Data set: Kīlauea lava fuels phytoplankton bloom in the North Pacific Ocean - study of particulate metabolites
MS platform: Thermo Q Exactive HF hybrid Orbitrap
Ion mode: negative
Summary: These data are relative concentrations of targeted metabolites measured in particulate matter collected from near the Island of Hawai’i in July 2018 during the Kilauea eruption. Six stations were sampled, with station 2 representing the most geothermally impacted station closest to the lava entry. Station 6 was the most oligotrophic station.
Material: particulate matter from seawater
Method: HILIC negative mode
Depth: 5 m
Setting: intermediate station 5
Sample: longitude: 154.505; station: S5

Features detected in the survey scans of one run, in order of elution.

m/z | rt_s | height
198.023 | 11 | 1.2e5
79.956 | 11 | 8.6e4
171.831 | 12 | 1.2e5
157.011 | 12 | 9.5e4
152.034 | 12 | 7.0e4
256.086 | 12 | 5.9e4
109.040 | 13 | 2.8e5
192.911 | 13 | 2.3e5
82.040 | 13 | 2.3e5
60.869 | 13 | 2.3e5
82.029 | 13 | 2.0e5
132.867 | 13 | 2.0e5
227.777 | 13 | 1.3e5
134.864 | 13 | 1.3e5
176.895 | 13 | 1.0e5
169.833 | 14 | 2.5e5
196.903 | 14 | 2.3e5
167.836 | 14 | 2.3e5
117.018 | 14 | 1.7e5
208.044 | 14 | 1.2e5
250.145 | 14 | 1.1e5
224.039 | 14 | 8.2e4
129.055 | 15 | 8.1e4
98.955 | 17 | 9.3e4
227.057 | 17 | 8.1e4
273.883 | 18 | 1.3e5
89.023 | 18 | 9.8e4
212.873 | 18 | 9.5e4
128.034 | 18 | 8.9e4
206.163 | 18 | 8.0e4
337.051 | 18 | 6.1e4
96.976 | 19 | 2.9e5
61.017 | 20 | 2.1e5
283.629 | 22 | 9.6e4
60.869 | 23 | 3.2e5
61.027 | 23 | 1.9e5
61.011 | 23 | 1.2e5
308.049 | 23 | 9.4e4
61.002 | 24 | 2.7e5
233.155 | 24 | 9.5e4
211.282 | 24 | 9.2e4
239.113 | 25 | 6.4e4
61.036 | 26 | 1.7e5
60.972 | 26 | 1.4e5
60.977 | 26 | 1.1e5
222.970 | 26 | 8.0e4
256.086 | 26 | 6.1e4
227.767 | 27 | 1.2e5
176.895 | 28 | 9.3e4
281.249 | 29 | 8.4e4
240.871 | 30 | 1.2e5
125.899 | 32 | 1.1e5
206.046 | 32 | 1.0e5
61.010 | 32 | 9.5e4
280.265 | 33 | 1.0e5
238.870 | 33 | 6.3e4
137.027 | 33 | 6.1e4
61.007 | 35 | 1.2e5
234.872 | 35 | 7.3e4
156.943 | 35 | 6.0e4
286.913 | 36 | 5.6e4
74.993 | 38 | 2.4e5
346.872 | 38 | 9.3e4
88.003 | 38 | 8.6e4
61.010 | 38 | 1.1e5
246.058 | 40 | 1.1e5
227.057 | 40 | 8.3e4
129.091 | 41 | 6.6e4
141.001 | 42 | 1.7e5
60.973 | 42 | 1.3e5
115.039 | 42 | 1.2e5
325.185 | 43 | 8.4e4
328.017 | 43 | 8.0e4
227.759 | 44 | 1.2e5
61.008 | 44 | 1.1e5
212.872 | 44 | 7.4e4
60.957 | 46 | 1.4e5
235.170 | 46 | 7.2e4
148.112 | 47 | 7.5e4
60.869 | 48 | 3.0e5
265.148 | 48 | 8.6e4
310.903 | 50 | 1.2e5
60.967 | 50 | 1.2e5
155.946 | 50 | 9.1e4
268.071 | 51 | 8.5e4
233.155 | 51 | 7.5e4
256.086 | 52 | 1.1e5
60.975 | 52 | 9.4e4
87.008 | 52 | 7.3e4
167.057 | 55 | 2.9e5
174.954 | 55 | 1.2e5
60.869 | 56 | 3.2e5
61.017 | 56 | 1.4e5
250.145 | 56 | 9.7e4
311.169 | 56 | 9.5e4
227.057 | 56 | 8.0e4
286.912 | 57 | 8.3e4
96.984 | 58 | 1.3e5
235.954 | 58 | 1.3e5
273.883 | 58 | 7.4e4
